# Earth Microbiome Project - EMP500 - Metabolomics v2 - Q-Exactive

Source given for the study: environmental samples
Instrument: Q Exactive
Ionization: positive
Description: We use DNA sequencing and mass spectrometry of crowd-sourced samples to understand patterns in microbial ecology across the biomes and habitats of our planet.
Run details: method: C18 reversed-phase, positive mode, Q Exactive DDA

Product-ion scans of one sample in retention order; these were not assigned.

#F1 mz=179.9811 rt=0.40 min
56.9653	21
82.0139	136
100.0243	999
118.0348	448
121.0885	48
123.0402	20
156.9646	22
174.9372	22
174.9756	49
179.9810	431

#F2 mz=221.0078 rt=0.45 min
82.0139	115
100.0243	601
118.0350	163
175.0863	61
179.9807	999
197.9913	910
202.1451	53
202.9967	99

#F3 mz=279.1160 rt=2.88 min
89.0597	194
116.9630	24
125.0243	59
138.0323	999
147.0375	287
149.0231	45
160.0454	765
179.0004	89
182.0584	524
204.0426	28
204.0717	254
205.0152	146
226.0843	94
231.0312	32
235.0879	26
249.0418	61
257.1033	63
279.1163	167

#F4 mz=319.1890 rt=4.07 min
53.9564	51
81.0701	94
227.1427	131
301.1772	78
306.8129	69
319.1883	999

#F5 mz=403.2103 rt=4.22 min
89.0597	101
175.1638	62
187.8047	62
211.1621	58
347.2975	65
403.2081	999

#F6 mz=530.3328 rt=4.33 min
58.0656	124
111.0433	76
137.0595	197
184.0737	229
218.0204	77
236.1506	157
512.3221	264
530.3322	999

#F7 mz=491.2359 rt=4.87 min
181.0583	197
223.9854	61
319.8337	62
354.2970	64
377.0986	79
379.1116	180
404.6558	63
417.1627	93
435.1742	235
445.2290	116
491.2359	999

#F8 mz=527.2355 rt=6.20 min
124.9372	94
164.1242	63
198.9743	999
435.1880	839
527.2364	249

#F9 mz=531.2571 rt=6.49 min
73.8760	27
139.0308	32
142.9382	116
218.0133	36
258.1677	35
355.3308	36
383.8148	37
411.3083	129
437.2465	35
457.0924	42
531.2565	999

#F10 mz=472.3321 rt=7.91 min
64.9778	185
200.9519	115
281.9249	46
332.8302	41
414.3276	68
472.3315	999

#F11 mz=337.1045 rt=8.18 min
64.9777	999
117.9462	37
125.8870	35
138.1619	41
200.9522	143
337.1040	334

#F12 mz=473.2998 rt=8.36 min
64.9778	999
85.9743	44
90.9769	76
94.8935	41
100.9243	48
125.9482	49
137.1486	44
140.0016	42
193.9231	41
200.9523	725
221.0188	188
458.2811	55
473.2985	412

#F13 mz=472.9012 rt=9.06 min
54.9301	37
57.0702	67
64.9777	999
92.0883	53
153.1186	51
176.0317	49
200.9518	896
249.0672	111
305.1301	256
361.1927	678
387.6976	48
417.2548	174

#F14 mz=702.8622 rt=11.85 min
90.9766	528
158.9641	585
226.9515	999
294.9388	55
362.9266	130
430.9118	23

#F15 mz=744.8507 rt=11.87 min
64.9777	661
68.8831	26
90.9768	69
105.9777	31
158.9651	52
200.9521	999
323.2255	37
336.9266	279
459.7895	38
538.6952	38
551.8064	34
577.0434	42
583.9619	38

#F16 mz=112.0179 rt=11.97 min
70.9421	817
79.9967	26
88.0043	64
88.9524	545
89.0020	999
97.0097	23
98.0073	451
106.9629	155

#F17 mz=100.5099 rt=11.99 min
55.0547	23
55.9348	21
57.9353	172
58.9432	51
58.9609	34
59.0608	45
59.9307	999
72.9374	508
75.9456	69
89.0020	304
90.9477	375
93.9560	68
98.0073	168

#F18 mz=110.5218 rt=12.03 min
72.9373	42
77.9989	206
87.0041	999
88.0042	181
90.9476	52
96.0092	53
97.0095	63
108.9583	28

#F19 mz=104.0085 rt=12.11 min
58.0656	23
60.9869	48
62.9294	420
78.9972	129
97.0076	999
99.0032	69

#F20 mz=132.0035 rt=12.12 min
62.9294	372
72.9374	999
73.0287	50
88.0042	471
89.0020	158
90.9032	240
90.9476	759
97.0094	212
98.0071	73
99.0032	255
103.9555	32
108.9136	30
108.9581	235
113.9636	724
115.9640	75
121.9661	291
122.0191	468
126.9243	29
